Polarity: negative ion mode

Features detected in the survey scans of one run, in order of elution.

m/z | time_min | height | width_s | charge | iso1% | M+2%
307.864 | 18.49 | 2.6e1 | 6 | - | - | -
103.924 | 18.49 | 2.1e1 | 17 | - | - | -
145.883 | 18.49 | 7.1e0 | 3 | - | - | -
358.794 | 18.50 | 5.1e0 | 4 | - | - | -
206.979 | 18.52 | 1.9e1 | 7 | - | - | -
116.932 | 18.52 | 1.8e1 | 3 | - | - | -
525.737 | 18.52 | 8.1e0 | 4 | - | - | -
582.735 | 18.52 | 7.1e0 | 3 | - | - | -
642.652 | 18.52 | 6.1e0 | 5 | - | - | -
150.918 | 18.52 | 5.1e0 | 6 | - | - | -
656.727 | 18.52 | 5.1e0 | 5 | - | - | -
129.890 | 18.54 | 7.1e0 | 3 | - | - | -
318.810 | 18.54 | 5.1e0 | 5 | - | - | -
560.723 | 18.54 | 5.1e0 | 4 | - | - | -
194.902 | 18.54 | 5.1e0 | 4 | - | - | -
453.793 | 18.55 | 1.5e1 | 7 | - | - | -
100.932 | 18.55 | 7.1e0 | 4 | - | - | -
160.895 | 18.55 | 1.5e1 | 4 | - | - | -
134.990 | 18.55 | 1.3e1 | 3 | - | - | -
156.901 | 18.55 | 1.3e1 | 5 | - | - | -
218.869 | 18.56 | 2.7e1 | 5 | - | - | -
180.905 | 18.56 | 8.7e0 | 7 | - | - | -
115.922 | 18.56 | 5.0e0 | 8 | - | - | -
134.990 | 18.57 | 1.3e1 | 3 | - | - | -
262.860 | 18.58 | 2.4e1 | 3 | - | - | -
162.894 | 18.58 | 1.8e1 | 3 | - | - | -
346.798 | 18.58 | 6.1e0 | 4 | - | - | -
173.872 | 18.59 | 3.3e1 | 5 | - | - | -
178.983 | 18.59 | 1.3e1 | 6 | - | - | -
150.922 | 18.59 | 8.1e0 | 4 | - | - | -
229.019 | 18.59 | 5.1e0 | 6 | - | - | -
145.933 | 18.60 | 1.6e1 | 5 | - | - | -
453.793 | 18.60 | 1.5e1 | 7 | - | - | -
178.977 | 18.60 | 1.3e1 | 10 | - | - | -
159.902 | 18.61 | 9.0e0 | 3 | - | - | -
180.912 | 18.61 | 7.1e0 | 4 | - | - | -
171.878 | 18.63 | 6.1e0 | 4 | - | - | -
183.019 | 18.65 | 1.4e1 | 4 | - | - | -
188.945 | 18.65 | 5.1e0 | 4 | - | - | -
673.669 | 18.66 | 5.1e0 | 4 | - | - | -
162.896 | 18.67 | 1.8e1 | 6 | - | - | -
145.936 | 18.67 | 1.5e1 | 3 | - | - | -
379.785 | 18.68 | 6.1e0 | 4 | - | - | -
190.886 | 18.68 | 5.1e0 | 4 | - | - | -
453.786 | 18.69 | 1.0e1 | 4 | - | - | -
161.899 | 18.69 | 8.1e0 | 4 | - | - | -
117.936 | 18.69 | 8.1e0 | 6 | - | - | -
130.889 | 18.70 | 8.1e0 | 3 | - | - | -
129.883 | 18.71 | 9.1e0 | 2 | - | - | -
112.991 | 18.73 | 8.1e0 | 2 | - | - | -
171.884 | 18.74 | 6.1e0 | 4 | - | - | -
263.872 | 18.75 | 2.4e1 | 7 | - | - | -
206.974 | 18.75 | 2.0e1 | 5 | - | - | -
162.987 | 18.75 | 1.5e1 | 6 | - | - | -
206.919 | 18.75 | 8.1e0 | 4 | - | - | -
159.897 | 18.78 | 7.9e0 | 2 | - | - | -
646.658 | 18.78 | 7.1e0 | 4 | - | - | -
165.916 | 18.78 | 5.1e0 | 5 | - | - | -
699.631 | 18.79 | 5.1e0 | 4 | - | - | -
102.952 | 18.80 | 5.4e1 | 30 | - | - | -
229.021 | 18.80 | 5.1e0 | 3 | - | - | -
145.895 | 18.81 | 5.8e0 | 5 | - | - | -
146.894 | 18.81 | 5.1e0 | 3 | - | - | -
145.936 | 18.82 | 1.8e1 | 10 | - | - | -
118.996 | 18.82 | 1.3e1 | 9 | - | - | -
134.989 | 18.84 | 1.6e1 | 3 | - | - | -
129.891 | 18.84 | 7.1e0 | 5 | - | - | -
150.918 | 18.85 | 9.6e0 | 4 | - | - | -
352.858 | 18.85 | 9.1e0 | 5 | - | - | -
162.988 | 18.86 | 1.9e1 | 8 | - | - | -
182.960 | 18.86 | 4.2e0 | 5 | - | - | -
152.903 | 18.87 | 1.2e1 | 4 | - | - | -
158.902 | 18.87 | 9.8e0 | 5 | - | - | -
173.876 | 18.87 | 3.1e1 | 32 | - | - | -
103.922 | 18.87 | 1.4e1 | 5 | - | - | -
164.898 | 18.87 | 8.1e0 | 3 | - | - | -
146.942 | 18.89 | 2.6e1 | 2 | - | - | -
162.896 | 18.89 | 1.7e1 | 9 | - | - | -
105.938 | 18.91 | 7.1e0 | 3 | - | - | -
116.931 | 18.92 | 1.6e1 | 4 | - | - | -
190.932 | 18.93 | 2.6e1 | 8 | - | - | -
183.016 | 18.93 | 1.9e1 | 11 | - | - | -
100.931 | 18.93 | 8.1e0 | 7 | - | - | -
235.931 | 18.93 | 6.1e0 | 7 | - | - | -
206.979 | 18.95 | 2.3e1 | 7 | - | - | -
262.868 | 18.95 | 2.0e1 | 3 | - | - | -
159.898 | 18.95 | 1.4e1 | 9 | - | - | -
118.996 | 18.95 | 1.2e1 | 6 | - | - | -
137.012 | 18.96 | 5.0e1 | 19 | - | - | -
102.951 | 18.96 | 4.3e1 | 4 | - | - | -
401.804 | 18.96 | 4.7e0 | 6 | - | - | -
117.935 | 18.97 | 7.1e0 | 5 | - | - | -
116.928 | 18.98 | 1.7e1 | 3 | - | - | -
160.900 | 18.98 | 1.3e1 | 9 | - | - | -
136.915 | 18.98 | 8.1e0 | 3 | - | - | -
146.886 | 18.98 | 8.1e0 | 6 | - | - | -
101.947 | 18.98 | 5.1e0 | 5 | - | - | -
146.943 | 18.99 | 2.2e1 | 13 | - | - | -
134.996 | 19.00 | 1.2e1 | 4 | - | - | -
150.918 | 19.00 | 1.1e1 | 5 | - | - | -
